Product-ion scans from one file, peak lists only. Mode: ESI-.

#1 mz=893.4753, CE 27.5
strong (>30%): 71.013 73.028 83.013 101.023 113.023 161.045 523.349
medium (5-30%): 85.028 89.023 119.034 131.034 143.034 149.045 203.056 221.066 255.030 284.032
weak (<5%): 69.033 72.992 75.008 87.008 95.013 125.023 155.034 227.035 285.040 361.297 524.352

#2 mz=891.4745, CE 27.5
strong (>30%): 891.474
medium (5-30%): 71.013 75.007 85.028 89.023 96.959 97.028 99.008 113.023 125.023 126.903 763.431
weak (<5%): 68.997 69.033 72.992 73.028 87.007 95.013 101.023 131.034 157.013 171.101 253.094 284.980 309.208 327.215 589.154 707.883

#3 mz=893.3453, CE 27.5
strong (>30%): 71.013 85.028 101.023 283.118 361.166 523.218
medium (5-30%): 70.047 73.028 83.013 89.023 95.013 99.008 113.023 121.029 122.036 143.034 147.045 159.029 161.045 165.055 255.030 284.035 325.129 524.222
weak (<5%): 96.959 284.123 299.020 343.153

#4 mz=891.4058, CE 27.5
strong (>30%): 96.959
weak (<5%): 79.956

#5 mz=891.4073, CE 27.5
strong (>30%): 96.959
weak (<5%): 79.956 793.439

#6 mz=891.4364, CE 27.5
strong (>30%): 809.433
medium (5-30%): 71.012 75.007 85.028 89.023 99.008 101.023 113.023 471.346 810.438 831.413
weak (<5%): 72.992 83.012 87.008 95.012 96.959 112.016 116.928 157.013 201.113 309.208 469.330 585.382 603.393 629.370 832.412 875.415 891.436

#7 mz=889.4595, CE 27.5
strong (>30%): 889.459
medium (5-30%): 68.997 71.013 75.007 85.028 89.023 97.028 99.008 125.023
weak (<5%): 69.033 72.992 73.028 83.013 87.008 95.012 96.959 101.023 113.023 129.018 131.034 143.034 157.013 171.103 199.134 309.208 327.218 342.238 739.398

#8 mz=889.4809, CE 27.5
strong (>30%): 171.102 277.218 889.480
medium (5-30%): 71.013 85.028 89.023 101.023 113.023 169.123 397.134
weak (<5%): 73.028 83.013 87.007 97.028 119.034 125.024 127.112 151.112 161.045 172.105 209.118 213.112 221.066 231.123 235.082 379.124 415.147 871.465

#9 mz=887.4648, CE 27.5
strong (>30%): 185.118 887.465
medium (5-30%): 71.013 89.023 101.023 113.023 277.217 397.135
weak (<5%): 69.033 72.992 73.028 75.007 83.013 85.028 87.008 97.028 119.034 125.023 125.096 167.107 171.102 186.121 209.118 221.066 235.082 278.220 398.140 415.146

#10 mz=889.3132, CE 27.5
strong (>30%): 71.013 73.028 83.013 101.023 113.023 299.019
medium (5-30%): 85.028 87.008 89.023 96.959 119.034 125.023 131.034 136.016 143.034 149.044 151.003 151.039 161.045 243.029 271.025 285.039 300.024 314.044 315.050 357.133
weak (<5%): 99.008 203.056

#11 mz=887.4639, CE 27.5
strong (>30%): 185.118 277.217 887.465
medium (5-30%): 71.012 85.028 89.023 101.023 209.117 278.221 397.135
weak (<5%): 75.007 80.964 87.007 97.028 97.065 113.023 119.034 125.023 125.096 139.112 161.045 164.071 179.055 210.121 221.066 227.128 398.139 415.146

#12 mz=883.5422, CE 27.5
strong (>30%): 61.987 277.217 327.217
medium (5-30%): 71.012 79.956 80.964 85.028 109.065 171.102 207.101 211.133 225.006 225.113 235.082 253.093 279.233 309.207 397.136
weak (<5%): 72.992 78.958 89.023 97.028 99.007 101.023 112.987 142.998 174.016 175.024

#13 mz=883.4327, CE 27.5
strong (>30%): 88.987

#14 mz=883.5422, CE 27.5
strong (>30%): 61.987 277.217 327.218
medium (5-30%): 71.012 73.028 80.964 85.028 89.023 94.980 96.959 101.023 171.102 207.102 211.133 225.007 225.113 235.082 253.093 278.219 279.234 309.205 397.135
weak (<5%): 79.956 109.037 265.051 311.982 357.160 828.603

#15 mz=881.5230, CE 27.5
strong (>30%): 71.013 174.016 201.112 209.118 211.133 255.233 277.217 293.213
medium (5-30%): 72.992 87.007 89.023 99.007 101.023 111.008 112.987 113.023 115.003 142.998 173.008 175.024 197.118 235.082 253.093 278.221 291.196 309.207 397.135 763.427

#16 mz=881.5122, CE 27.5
strong (>30%): 71.013 174.016 201.113 209.118 211.133 255.233 277.217 397.135
medium (5-30%): 72.992 85.028 87.008 89.023 99.008 101.023 112.987 113.023 115.003 125.023 142.998 173.008 175.024 210.120 227.129 235.083 253.093 293.213 379.126 415.146

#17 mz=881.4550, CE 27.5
strong (>30%): 174.016 211.133 277.217
medium (5-30%): 61.987 71.013 72.992 87.007 99.007 101.023 112.987 115.003 142.998 173.008 175.024 235.082 253.093 263.127 278.221 763.427 803.423
weak (<5%): 83.013 89.023 111.008 183.138 201.113 209.117 255.232 397.134

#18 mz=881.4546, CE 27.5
strong (>30%): 142.998 174.016 211.133 277.217
medium (5-30%): 71.013 72.992 87.007 99.008 111.008 112.987 115.002 173.009 175.024 183.139 223.133 253.092 263.129 278.220 293.213 447.224 763.431 803.417
weak (<5%): 83.013 89.023 101.023 197.118 209.118 255.233

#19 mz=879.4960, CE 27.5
strong (>30%): 255.233 879.496
medium (5-30%): 71.013 89.023 99.008 101.023 125.096 163.112 181.123 199.133 207.102 225.113 243.123 397.137
weak (<5%): 69.033 71.049 73.029 85.028 87.007 97.028 97.065 113.023 119.034 125.023 135.080 197.118 256.236 641.266

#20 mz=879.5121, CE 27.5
strong (>30%): 289.181 293.212 307.192
medium (5-30%): 61.987 71.013 89.023 101.023 125.096 163.112 171.102 185.118 191.143 195.138 207.102 209.118 225.113 245.190 253.093 255.233 275.202 290.185 291.197 294.216 308.194 397.136
weak (<5%): 197.118 235.082 263.202

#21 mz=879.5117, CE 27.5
strong (>30%): 289.181 291.197 293.212 307.191
medium (5-30%): 71.012 89.023 101.023 191.143 195.138 197.118 207.102 225.112 245.191 253.093 255.231 275.200 294.215 309.207 861.483
weak (<5%): 78.958 85.028 125.096 163.112 185.117 209.117 223.133 290.184 397.132

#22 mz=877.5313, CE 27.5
strong (>30%): 649.396
medium (5-30%): 71.012 75.007 85.028 113.023 183.138 227.128 650.399
weak (<5%): 72.992 73.028 83.012 87.008 89.023 95.013 96.959 99.008 101.023 113.031 115.003 157.013 165.127 171.102 175.024 184.141 239.119 473.365 573.381 585.329

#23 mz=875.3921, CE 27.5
strong (>30%): 241.144 403.198 445.208
medium (5-30%): 71.013 73.028 83.013 85.028 89.023 101.023 113.023 123.081 161.045 161.096 205.123 223.133 385.187
weak (<5%): 87.007 99.007 125.096 151.076 179.107 187.112 203.057 242.148 334.029 404.201 446.212 459.800

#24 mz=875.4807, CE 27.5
strong (>30%): 875.480
medium (5-30%): 71.013 75.007 85.028 89.023 97.028 99.008 113.023 125.023
weak (<5%): 61.987 68.997 69.033 72.992 73.028 83.013 87.007 95.013 101.024 111.008 115.003 116.927 123.008 131.034 149.045 157.013 199.097 201.113 565.388

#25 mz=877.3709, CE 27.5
strong (>30%): 71.013 101.023 385.188 387.166 403.198 445.208
medium (5-30%): 73.028 83.013 85.028 89.023 113.023 119.034 123.081 161.045 161.096 179.107 205.123 223.133 241.144 388.172
weak (<5%): 163.112 207.103 213.231 386.190 463.203 476.466 506.904 551.202

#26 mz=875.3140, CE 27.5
strong (>30%): 136.016 683.250 713.260
medium (5-30%): 71.012 121.029 137.024 145.029 151.039 161.060 163.039 172.052 175.039 189.055 190.063 507.165 653.235 714.263
weak (<5%): 96.959 108.020 109.028 123.008 135.044 173.060 176.047 191.070 665.237 684.251 695.246

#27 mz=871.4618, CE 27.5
strong (>30%): 71.013 139.872 197.169 211.133 253.092 277.217 289.180 871.469
medium (5-30%): 184.985 195.216 212.104 309.207 508.594

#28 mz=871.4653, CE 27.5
strong (>30%): 169.123 871.469
medium (5-30%): 71.013 89.023 101.023 151.112 213.112 221.066 277.217
weak (<5%): 73.028 78.958 85.029 97.028 119.034 125.023 170.126 197.118 211.134 235.083 290.932 397.135 611.254 752.679 766.413

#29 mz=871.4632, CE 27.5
strong (>30%): 69.940 211.133 277.218 309.209 871.469
medium (5-30%): 78.958 80.964 89.007 139.860 143.877 279.223 307.193 324.857 398.141 603.818

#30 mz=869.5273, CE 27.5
strong (>30%): 145.061 197.118 211.133 291.196 309.207 341.233
medium (5-30%): 71.013 85.028 89.023 96.959 97.028 97.065 101.023 111.080 113.023 127.050 128.034 146.045 171.102 193.123 225.149 235.082 243.160 253.093 277.217 293.212 342.238 397.136

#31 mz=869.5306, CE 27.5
strong (>30%): 145.061 309.207 341.233
medium (5-30%): 71.013 89.023 96.959 97.065 101.023 127.050 171.102 193.123 197.118 211.134 225.149 235.082 243.160 253.093 277.217 291.197 310.211 342.237 397.135 633.437
weak (<5%): 97.028 111.080 113.023 161.045 165.128

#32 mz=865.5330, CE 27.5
strong (>30%): 80.964 277.217 309.207
medium (5-30%): 71.013 79.956 94.980 171.101 225.007 235.082 253.093 278.220 291.197
weak (<5%): 69.034 85.029 87.008 89.023 97.028 101.023 113.023 134.975 148.990 152.986 161.045 164.985 165.128 227.129 247.206 310.212

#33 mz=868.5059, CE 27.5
strong (>30%): 61.987
weak (<5%): 79.956 80.964 211.134 277.218

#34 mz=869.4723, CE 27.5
strong (>30%): 61.987 80.964 869.473
medium (5-30%): 71.013 79.956 94.980 211.134 225.007 277.217
weak (<5%): 78.985 85.028 87.008 89.023 96.959 97.028 101.023 106.980 113.023 122.975 125.023 134.975 148.990 152.985 164.986 206.997 283.050 341.056 397.133

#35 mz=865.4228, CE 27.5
strong (>30%): 85.028 113.023 865.423
medium (5-30%): 71.013 95.013 96.959 175.024
weak (<5%): 72.992 75.007 83.013 84.020 86.031 87.007 89.023 99.008 101.024 103.003 114.027 129.018 139.003 163.843 174.017 187.115 235.046 396.962 647.383

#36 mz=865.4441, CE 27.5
strong (>30%): 71.013 73.028 89.023 101.023 113.023 387.204 429.212
medium (5-30%): 60.016 70.976 83.013 85.028 87.007 94.071 95.013 99.008 119.034 151.003 161.045 165.055 166.026 179.034 181.050 189.128 193.050 257.130 369.193 391.235 668.046

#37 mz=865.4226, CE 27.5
strong (>30%): 85.028 113.023 865.422
medium (5-30%): 71.013 95.013 175.024 235.046
weak (<5%): 72.992 73.028 75.008 83.012 84.020 86.032 87.008 89.023 99.008 103.003 114.027 131.034 157.013 485.325 647.382

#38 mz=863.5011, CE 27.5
strong (>30%): 183.138 255.233 863.501
medium (5-30%): 71.013 89.023 101.023 113.023 165.128 256.236 397.135
weak (<5%): 69.033 72.992 73.028 83.013 85.028 87.007 97.028 119.034 125.023 143.034 161.045 179.056 184.142 221.067 227.128 235.082 379.124 415.145

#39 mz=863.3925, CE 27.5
strong (>30%): 183.138 211.133 657.349
medium (5-30%): 71.013 72.992 89.023 115.003 142.997 165.128 174.016 175.024 658.353 713.337 813.355
weak (<5%): 61.987 75.007 85.028 87.007 99.008 101.023 113.023 141.016 184.142 209.117 211.154 212.137 227.129 253.092

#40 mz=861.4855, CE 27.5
strong (>30%): 183.138 253.217 861.485
medium (5-30%): 71.012 89.023 101.023 113.023 116.927 165.127 209.118 227.128 397.136
weak (<5%): 73.028 83.012 85.028 87.007 97.029 119.034 125.023 179.056 184.142 207.103 221.067 225.112 235.081 254.220 255.233 379.124

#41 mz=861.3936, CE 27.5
strong (>30%): 96.959
weak (<5%): 79.956 763.429

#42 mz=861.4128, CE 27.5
strong (>30%): 71.013 171.102 783.381 801.390
medium (5-30%): 61.987 73.028 85.028 87.007 89.023 96.959 101.023 113.023 125.024 134.036 150.031 165.055 193.050 211.133 231.138 233.154 249.149 385.237 397.134 403.248 421.262 784.381 802.390 817.451

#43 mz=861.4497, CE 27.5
strong (>30%): 96.959 171.102 291.197 309.207 397.135
medium (5-30%): 71.013 85.028 87.008 89.023 97.028 101.023 111.080 113.023 125.023 179.055 197.118 235.083 310.210 379.124 415.146
weak (<5%): 73.028 88.987 119.034 125.096 161.044 172.106 211.133 398.140

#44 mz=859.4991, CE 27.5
strong (>30%): 253.092 277.218 309.207 327.217 859.491
medium (5-30%): 60.934 61.987 62.929 62.941 116.928 171.102 218.116 236.190 278.220 286.268 506.329 545.293 563.304

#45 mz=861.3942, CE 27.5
strong (>30%): 96.959
weak (<5%): 79.956 763.427

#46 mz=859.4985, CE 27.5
strong (>30%): 235.082 253.092 277.217 327.219
medium (5-30%): 71.012 89.023 101.023 116.927 133.050 145.050 171.102 199.132 211.134 213.185 271.938 278.221 309.207 328.220 513.307 859.495

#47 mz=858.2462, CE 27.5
strong (>30%): 227.034 255.030 284.033 858.246
medium (5-30%): 256.035 285.039
weak (<5%): 65.002 107.013 132.021 151.002 163.003 183.044 211.040 228.038 229.050 239.034 257.044 283.025

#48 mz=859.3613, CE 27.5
strong (>30%): 71.013 85.028 101.023 249.134 255.030 284.033 523.218
medium (5-30%): 60.016 73.028 83.012 89.023 99.008 113.023 121.029 161.045 165.055 227.035 256.036 283.024 285.038 291.145 361.166 524.223 697.179
weak (<5%): 72.992 95.013 122.036 346.142

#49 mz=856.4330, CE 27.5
strong (>30%): 61.987
medium (5-30%): 296.033 311.057 793.438
weak (<5%): 71.013 75.007 85.028 268.038 794.434

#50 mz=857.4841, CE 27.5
strong (>30%): 116.928 199.133 277.217 397.136
medium (5-30%): 71.013 73.028 85.028 87.008 89.023 99.924 101.023 113.023 117.927 125.023 127.112 211.134 235.082 253.093 253.216 291.198 293.212 309.206 316.226 379.124 857.480
weak (<5%): 96.960 171.102 802.829

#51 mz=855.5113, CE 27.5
strong (>30%): 171.102 253.093 291.197 309.207 327.218
medium (5-30%): 71.013 85.028 97.028 101.023 111.081 197.118 211.133 229.144 235.082 310.210 328.221
weak (<5%): 89.023 96.959 113.023 137.096 161.044 165.128 183.138 209.118 221.119 545.296 563.302 619.419

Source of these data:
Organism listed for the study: Sesbania cannabina
MS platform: Q Exactive
Data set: Reference metabolome of Sesbania cannabina, several tissues, redundant spectra removed
